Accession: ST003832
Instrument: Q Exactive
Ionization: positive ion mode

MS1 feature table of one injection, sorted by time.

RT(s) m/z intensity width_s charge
663 278.087 9.9e4 25 -
663 907.279 5.4e4 39 -
663 227.054 5.2e4 19 -
663 586.976 4.6e4 9 -
663 996.508 4.4e4 23 -
665 342.102 3.4e5 13 -
665 706.511 2.7e5 15 -
665 617.696 2.2e5 18 -
665 261.071 2.1e5 13 -
665 205.082 1.9e5 15 -
665 273.037 1.9e5 18 -
665 831.007 1.2e5 12 -
665 190.107 1.1e5 200 -
665 753.970 1.1e5 21 -
665 824.095 1.0e5 28 -
665 184.008 9.6e4 25 -
665 200.056 9.4e4 10 -
665 360.140 8.7e4 10 -
665 560.924 8.5e4 16 -
665 74.060 8.3e4 179 -
665 139.018 8.3e4 18 -
665 413.103 8.0e4 22 -
665 291.082 8.0e4 19 -
665 337.087 7.3e4 24 -
665 996.408 6.9e4 7 -
665 426.122 6.8e4 12 -
665 410.024 6.3e4 13 -
665 437.092 6.3e4 22 -
665 829.255 6.1e4 27 -
665 708.937 6.0e4 10 -
665 173.056 5.7e4 40 -
665 228.123 5.6e4 43 -
665 249.060 5.0e4 18 -
665 246.060 4.4e4 27 -
665 313.175 4.3e4 78 -
665 167.082 4.0e4 40 -
665 507.705 4.0e4 6 -
665 307.065 4.0e4 13 -
665 277.055 3.9e4 14 -
666 706.368 3.5e5 30 -
